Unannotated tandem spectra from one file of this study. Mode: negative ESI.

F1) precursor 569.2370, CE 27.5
569.236 100
341.233 2
315.048 14
254.183 6
253.181 64
241.012 30
236.173 2
235.170 30
223.170 15
223.001 8
157.076 2
152.995 93
96.968 12
78.958 73
59.013 4

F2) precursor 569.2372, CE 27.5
569.237 100
551.310 2
511.281 3
507.181 2
495.286 2
477.277 2
407.184 5
389.174 7
315.049 8
254.184 3
253.181 46
241.011 29
235.170 21
223.170 11
223.000 2
171.102 4
157.076 12
152.995 66
142.065 3
121.029 2
96.968 18
96.959 3
78.958 75
74.024 2
61.987 3
59.013 1

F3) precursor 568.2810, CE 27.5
519.291 13
518.289 100
294.215 4
293.212 53
291.196 4
275.202 4
242.079 2
224.069 13
223.133 7
195.139 11
168.042 6
152.995 11
78.958 38

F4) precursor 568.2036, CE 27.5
184.061 2
166.050 45
134.053 2
133.050 100
112.039 2
75.007 11
72.992 15

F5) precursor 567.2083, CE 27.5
523.218 15
419.207 4
276.168 7
275.165 100
274.157 44
257.155 4
245.154 7
242.131 3
189.091 4
175.076 5
174.068 17
160.052 2
159.044 2
148.052 4
136.051 4
135.044 61
133.050 6
122.036 8
107.049 3
85.028 2
59.013 5

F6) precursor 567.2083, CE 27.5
523.218 15
419.207 4
276.168 7
275.165 100
274.157 44
257.155 4
245.154 7
242.131 3
189.091 4
175.076 5
174.068 17
160.052 2
159.044 2
148.052 4
136.051 4
135.044 61
133.050 6
122.036 8
107.049 3
85.028 2
59.013 5

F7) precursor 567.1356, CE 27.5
567.135 81
447.115 18
443.131 2
429.103 15
352.259 3
179.035 4
163.040 3
153.017 4
152.011 100
137.023 28
109.028 7
108.021 58
101.023 3
99.008 3
93.033 16
85.028 4
78.958 4
71.012 3
69.890 12
59.012 4

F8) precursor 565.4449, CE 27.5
565.445 45
272.231 7
271.228 100
226.225 5
225.222 70
223.206 4
78.958 2

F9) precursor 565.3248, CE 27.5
508.285 5
507.281 31
449.275 5
431.265 4
403.225 6
400.167 2
293.129 3
287.223 5
191.019 2
173.008 2
152.071 4
133.050 51
122.060 3
111.008 7
101.023 2
96.968 12
85.028 8
78.958 34
75.007 100
72.992 9
71.013 5
61.987 8
59.013 6

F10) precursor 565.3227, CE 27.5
492.289 5
491.286 31
474.279 2
473.275 16
450.279 4
449.275 31
432.268 8
431.265 71
413.255 10
329.232 3
288.226 3
287.223 39
269.212 7
125.023 5
124.015 3
113.023 5
111.008 3
101.023 8
97.028 2
91.039 4
89.023 3
87.008 5
85.028 10
83.013 3
73.028 4
72.992 2
71.013 15
59.013 100

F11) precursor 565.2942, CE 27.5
565.292 4
484.277 3
483.273 30
279.233 10
256.236 3
255.233 36
152.995 100
96.968 4
78.958 36

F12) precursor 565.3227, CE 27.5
492.289 5
491.286 31
474.279 2
473.275 16
450.279 4
449.275 31
432.268 8
431.265 71
413.255 10
329.232 3
288.226 3
287.223 39
269.212 7
125.023 5
124.015 3
113.023 5
111.008 3
101.023 8
97.028 2
91.039 4
89.023 3
87.008 5
85.028 10
83.013 3
73.028 4
72.992 2
71.013 15
59.013 100

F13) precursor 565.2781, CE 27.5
427.057 30
353.895 20
293.212 22
281.176 42
269.070 94
229.144 44
217.003 25
211.133 25
185.022 26
153.091 25
139.076 89
137.096 69
110.984 59
96.959 17
85.028 30
78.958 100
75.083 20
71.012 22
69.033 23
64.912 21
59.012 97

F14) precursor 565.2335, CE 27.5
565.231 5
548.227 8
547.223 42
375.156 2
358.148 10
357.145 100
295.145 2
269.166 3
260.129 8
259.145 6
244.061 3
216.139 9
204.090 3
200.071 6
189.069 16
173.008 2
161.035 3
152.995 2
147.058 4
141.066 8
138.091 11
131.049 6
130.086 23
111.008 5
109.016 5
99.055 12
98.024 29
96.008 34
85.028 6
82.065 3
82.028 2
81.021 3
78.958 4
70.029 3
59.012 4

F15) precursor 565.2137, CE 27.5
565.212 9
404.164 8
403.160 86
385.150 11
359.170 4
265.108 4
224.101 6
223.097 100
209.030 2
205.086 3
180.111 2
179.107 49
179.055 13
161.096 11
161.045 4
143.034 3
135.117 6
133.101 4
129.019 2
119.034 16
113.023 15
101.023 23
99.044 5
96.959 8
95.013 4
89.023 42
87.008 2
85.028 9
72.992 4
71.012 35
59.012 56
58.005 2

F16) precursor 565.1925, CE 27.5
328.222 2
133.050 100
111.008 2
85.028 3
75.007 10
72.992 9
59.013 73

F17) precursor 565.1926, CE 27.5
209.118 3
164.042 3
163.039 100
135.044 5
134.053 3
133.049 11
91.054 26
72.992 2

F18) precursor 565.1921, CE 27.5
521.094 8
494.138 3
493.135 26
435.129 11
317.030 2
316.022 5
287.020 3
281.067 28
271.025 3
153.055 7
148.069 2
147.065 68
137.023 29
113.023 2
111.008 3
101.023 4
96.959 3
93.033 17
85.028 4
75.007 100
72.992 14
71.013 5
59.013 3

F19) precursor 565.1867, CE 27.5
547.177 9
535.177 8
530.169 8
529.165 48
518.168 18
517.165 100
511.156 5
506.170 9
505.166 45
500.158 8
499.154 31
488.159 7
487.154 36
481.145 12
475.152 11
471.159 4
469.144 10
385.142 5
341.118 8
328.109 6
315.049 5
249.150 24
249.056 11
241.011 27
237.092 4
231.139 8
152.995 62
137.024 8
135.044 5
121.029 37
96.968 17
93.034 4
78.958 79
70.914 4
69.033 8
59.013 21

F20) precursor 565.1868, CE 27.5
548.179 15
547.176 100
536.178 12
535.176 81
517.161 7
505.165 4
500.159 4
499.154 18
488.158 3
487.155 22
475.154 14
469.144 7
457.142 4
417.135 3
399.123 5
387.124 3
381.116 3
371.091 3
369.113 5
353.081 3
339.103 3
327.101 3
250.063 5
249.055 13
221.061 4
165.054 4
152.995 5
147.044 4
137.024 9
135.044 5
121.028 74
119.049 3
93.033 5
78.958 7
61.987 3
59.013 26

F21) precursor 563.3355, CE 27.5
563.334 14
409.235 23
392.231 2
391.225 34
307.096 11
256.236 9
255.233 100
171.102 46
152.995 65
96.969 8
78.958 74
70.892 3

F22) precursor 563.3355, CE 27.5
563.337 10
410.237 2
409.236 15
392.228 4
391.226 26
307.096 9
256.236 8
255.233 100
172.105 2
171.102 44
152.995 64
96.968 9
78.958 82

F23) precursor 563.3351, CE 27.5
563.333 10
409.236 19
391.225 29
307.094 16
256.237 7
255.233 100
171.102 57
157.086 15
152.995 60
96.968 8
78.958 83

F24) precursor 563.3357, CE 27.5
563.334 5
409.235 5
391.226 10
307.094 4
256.236 4
255.233 63
217.002 6
171.102 34
152.995 53
96.968 9
78.958 100
59.012 5

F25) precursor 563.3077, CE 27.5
563.307 4
519.115 3
345.171 3
328.221 9
327.218 100
315.050 2
314.043 4
299.019 5
291.196 4
271.025 3
253.093 33
229.144 8
221.118 2
211.133 14
191.019 5
183.138 6
173.008 11
171.102 22
161.045 3
154.998 3
129.018 3
113.023 5
111.008 26
101.023 8
97.065 3
89.023 7
85.028 25
83.013 2
72.992 2
71.013 8
59.013 11
57.033 4

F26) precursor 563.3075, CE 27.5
563.301 2
545.195 2
328.221 7
327.218 100
309.208 3
291.197 6
253.093 30
229.144 14
221.117 3
211.133 17
183.139 3
171.102 17
161.045 3
155.107 2
152.995 5
125.096 2
113.023 4
101.023 7
97.065 3
89.023 6
85.028 8
78.958 10
71.013 8
59.013 14

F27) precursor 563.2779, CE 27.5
563.279 4
277.217 9
152.995 100
96.968 3
78.958 34

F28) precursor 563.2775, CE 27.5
563.279 3
277.218 6
152.995 100
96.968 3
78.958 35

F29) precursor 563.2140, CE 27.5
330.142 8
329.140 100
178.063 6
177.055 6
175.076 23
173.060 4
164.047 5
163.039 6
161.060 8
160.052 25
159.044 8
158.036 3
152.995 3
150.032 7
147.044 2
128.034 2
121.029 3
96.968 3
96.959 6
78.958 6
72.992 3
59.012 3

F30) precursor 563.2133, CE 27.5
503.192 11
342.142 6
341.139 44
327.217 9
311.129 6
296.105 5
281.083 3
253.092 4
205.086 7
191.019 3
190.063 11
189.055 9
175.076 3
173.061 3
172.052 6
171.102 2
161.060 3
161.045 14
160.052 10
159.045 4
149.045 5
143.034 6
131.034 5
121.029 4
119.034 6
113.023 22
111.008 2
109.028 3
101.023 55
89.023 15
85.028 17
83.013 15
73.028 54
71.013 47
59.013 100
57.033 2

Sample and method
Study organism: Cucurbita moschata
Instrument: Q Exactive
Study: Reference metabolome of Cucurbita moschata, several tissues, redundant spectra removed
